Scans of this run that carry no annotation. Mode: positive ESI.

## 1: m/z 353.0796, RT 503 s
#MZ,INTENSITY [%]
77.0115,36
93.0723,37
103.0736,31
117.0927,39
238.2285,32
272.1562,28
289.9431,40
306.1363,36
312.3235,33
313.3255,32
315.1508,42
331.3029,61
351.2141,100
351.2753,33

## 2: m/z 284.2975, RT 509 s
#MZ,INTENSITY [%]
95.0892,8
115.9640,8
165.0956,8
184.0760,7
203.0283,6
211.9762,7
228.8692,6
242.2865,12
243.2931,7
249.1509,7
249.8637,7
265.1481,7
275.2246,7
284.2975,100

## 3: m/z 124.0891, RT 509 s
#MZ,INTENSITY [%]
83.4324,15
95.4928,13
98.7170,16
124.0903,100

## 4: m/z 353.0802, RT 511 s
#MZ,INTENSITY [%]
89.0642,54
105.0335,50
111.1165,38
153.1147,39
154.1026,31
227.0534,39
230.8492,35
264.9991,41
307.0482,33
311.2810,37
331.9152,31
351.1263,47
351.1787,39
351.2157,100

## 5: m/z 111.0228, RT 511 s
#MZ,INTENSITY [%]
97.9561,100
109.0177,98
111.0194,74

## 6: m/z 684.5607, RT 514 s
#MZ,INTENSITY [%]
87.0469,36
99.0817,32
101.0968,30
115.0765,33
117.0942,58
137.1072,29
175.1367,65
195.1517,30
233.1745,69
338.1133,32
366.1466,51
367.1406,71
563.3835,30
684.5638,100

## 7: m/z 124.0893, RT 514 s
#MZ,INTENSITY [%]
83.0642,8
100.8616,8
115.9640,9
124.0886,100

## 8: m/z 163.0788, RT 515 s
#MZ,INTENSITY [%]
80.9437,36
105.0362,36
106.0404,36
126.9725,28
140.9472,29
163.0797,100

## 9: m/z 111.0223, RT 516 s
#MZ,INTENSITY [%]
91.9062,42
97.0078,97
99.9612,29
100.0150,86
101.0133,80
106.0125,100

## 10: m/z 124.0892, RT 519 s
#MZ,INTENSITY [%]
106.0740,4
107.0652,8
116.9745,6
124.0899,100

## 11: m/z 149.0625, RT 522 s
#MZ,INTENSITY [%]
105.0368,37
105.0549,12
116.9723,26
149.0637,100

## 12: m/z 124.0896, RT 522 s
#MZ,INTENSITY [%]
74.9754,7
105.0752,9
109.0302,9
124.0893,100

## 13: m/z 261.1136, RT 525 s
#MZ,INTENSITY [%]
107.0857,8
125.1045,15
143.1219,12
179.1203,9
203.8816,6
207.1274,10
214.0912,8
237.9677,8
259.1135,6
259.3055,6
261.1139,100

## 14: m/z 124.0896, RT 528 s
#MZ,INTENSITY [%]
107.0158,9
124.0900,100

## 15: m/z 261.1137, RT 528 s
#MZ,INTENSITY [%]
80.9491,11
108.1333,12
145.1290,17
146.9692,9
157.1030,14
167.1118,18
184.1030,12
189.0939,6
201.1237,7
203.0509,12
250.7884,12
258.1673,13
258.9217,3
261.1168,100

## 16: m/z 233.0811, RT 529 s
#MZ,INTENSITY [%]
113.9457,5
130.0349,10
176.1082,8
191.1056,10
191.1331,10
208.1760,10
215.0960,9
220.9486,6
233.0804,100

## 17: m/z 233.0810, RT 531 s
#MZ,INTENSITY [%]
123.0762,7
191.1111,9
191.9034,9
199.0682,7
206.1360,6
207.1533,11
215.1281,10
233.0811,100

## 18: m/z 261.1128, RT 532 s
#MZ,INTENSITY [%]
140.8882,9
151.1166,10
167.9429,5
171.1447,6
173.1268,9
198.0067,5
199.1047,10
214.1030,3
225.1482,10
225.1733,5
241.8597,10
243.1165,9
256.9041,5
261.1127,100

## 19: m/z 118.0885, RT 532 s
#MZ,INTENSITY [%]
113.9775,12
118.0891,100

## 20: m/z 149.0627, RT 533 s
#MZ,INTENSITY [%]
91.0602,11
105.0343,30
106.0618,7
116.9766,18
117.9677,25
120.9510,22
126.9688,24
149.0626,100

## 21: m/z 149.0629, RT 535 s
#MZ,INTENSITY [%]
105.0372,54
106.0421,14
116.9757,10
124.8867,1
149.0638,100

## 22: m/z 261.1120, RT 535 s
#MZ,INTENSITY [%]
117.0689,14
203.1526,19
215.1393,23
225.1550,4
235.8746,8
242.9642,17
258.9117,14
259.1420,19
261.1154,100

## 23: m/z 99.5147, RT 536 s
#MZ,INTENSITY [%]
99.0569,45
99.5124,100
99.5402,52

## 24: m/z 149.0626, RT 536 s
#MZ,INTENSITY [%]
80.9543,13
102.1010,22
104.0911,13
105.0370,32
107.0876,16
123.0473,13
125.1199,2
126.9700,14
133.8777,5
136.9612,10
149.0617,100

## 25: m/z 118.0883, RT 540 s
#MZ,INTENSITY [%]
100.1083,11
118.0897,100

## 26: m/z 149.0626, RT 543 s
#MZ,INTENSITY [%]
86.0308,13
105.0366,32
105.9554,13
117.9649,13
123.0807,14
126.9704,12
141.8740,10
149.0619,100

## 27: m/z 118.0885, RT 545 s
#MZ,INTENSITY [%]
117.0733,13
117.1026,18
118.0892,100
118.1232,13

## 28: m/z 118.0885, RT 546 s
#MZ,INTENSITY [%]
100.1164,12
115.9683,14
118.0886,100

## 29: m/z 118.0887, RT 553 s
#MZ,INTENSITY [%]
99.9691,10
105.0751,12
118.0887,100

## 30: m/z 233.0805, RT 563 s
#MZ,INTENSITY [%]
120.0842,14
130.0370,5
190.1228,6
190.9008,10
191.9031,8
195.9697,5
233.0809,100

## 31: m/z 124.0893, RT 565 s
#MZ,INTENSITY [%]
105.9593,4
110.0871,5
115.9660,4
124.0893,100

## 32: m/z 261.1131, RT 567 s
#MZ,INTENSITY [%]
90.9766,88
97.9974,38
126.0311,80
138.9084,68
148.9689,80
165.1261,46
185.1076,100
216.1613,57
225.9583,77
227.1761,74
240.0944,45
242.2121,88
244.1433,77
245.2285,91

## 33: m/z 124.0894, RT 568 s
#MZ,INTENSITY [%]
84.0836,4
105.1036,3
106.0289,4
106.0800,3
108.1228,2
121.9649,4
124.0890,100

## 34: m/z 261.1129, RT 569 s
#MZ,INTENSITY [%]
125.0755,6
143.1100,5
173.0665,5
185.1102,6
199.8737,4
234.0951,5
244.1867,5
258.2437,8
261.1164,100

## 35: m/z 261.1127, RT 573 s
#MZ,INTENSITY [%]
126.9679,12
182.7836,12
184.1029,12
207.1445,11
209.1320,3
209.1550,17
215.0637,14
228.8932,13
233.1857,18
243.1597,10
248.8873,14
261.1153,100

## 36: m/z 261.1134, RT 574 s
#MZ,INTENSITY [%]
107.0836,13
125.0623,14
138.1037,17
169.8053,14
176.0685,13
180.9019,12
207.1360,11
217.1678,14
220.1514,11
226.9754,14
227.1642,14
238.8855,15
261.1166,100

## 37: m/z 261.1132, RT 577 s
#MZ,INTENSITY [%]
90.9766,7
112.1175,8
116.0110,6
135.0488,12
179.1176,8
186.1178,6
196.1146,10
201.1687,10
207.1417,8
207.2047,9
227.1642,6
239.9959,7
245.2254,8
261.1157,100

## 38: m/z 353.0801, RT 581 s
#MZ,INTENSITY [%]
99.0966,19
171.1498,30
173.1634,19
199.0191,27
217.8422,18
255.7710,29
272.9669,30
291.2003,29
297.2663,24
334.3127,31
351.1255,20
351.1842,67
351.2165,100
353.0812,68

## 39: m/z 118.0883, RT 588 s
#MZ,INTENSITY [%]
85.2561,1
100.2476,15
118.0883,100

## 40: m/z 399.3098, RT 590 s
#MZ,INTENSITY [%]
190.8993,10
205.1209,14
213.0859,10
228.0727,8
235.1273,9
261.0753,8
284.8174,9
331.1078,10
337.1067,10
351.1595,10
352.7892,8
363.2491,8
397.3325,15
399.3075,100

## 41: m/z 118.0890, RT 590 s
#MZ,INTENSITY [%]
117.0711,12
117.9308,7
118.0604,4
118.0880,100
118.1281,16

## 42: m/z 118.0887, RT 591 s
#MZ,INTENSITY [%]
115.0603,14
118.0894,100

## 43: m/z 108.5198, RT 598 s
#MZ,INTENSITY [%]
81.9375,12
86.0111,23
86.0564,9
87.0056,100
88.0073,13
89.0097,14
89.9405,11
95.0329,15
96.0115,26
97.0100,11
98.0159,94
99.0154,17
99.9472,7
100.9454,14

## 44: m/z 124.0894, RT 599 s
#MZ,INTENSITY [%]
84.9614,48
89.9405,13
90.9443,14
90.9823,15
91.0335,23
93.0263,13
102.9633,15
107.0856,17
113.8882,19
113.9668,73
115.9657,46
116.9712,31
120.9790,18
124.0893,100

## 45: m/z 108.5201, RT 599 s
#MZ,INTENSITY [%]
78.0001,17
82.9989,3
86.0090,12
87.0056,100
87.0296,3
88.1080,3
89.0090,5
90.9045,5
95.0139,4
95.1220,4
96.0114,20
98.0175,10
99.0144,6
101.9364,3

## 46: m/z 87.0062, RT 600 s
#MZ,INTENSITY [%]
74.9392,21
78.0061,36
82.9410,34
87.0042,100

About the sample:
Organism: Homo sapiens
Instrument: maXis
Preparation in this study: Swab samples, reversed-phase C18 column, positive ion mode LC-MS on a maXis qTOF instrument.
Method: C18 column, positive mode, maXis
Material: skin swab, foot
Study: Surferbiome Morocco
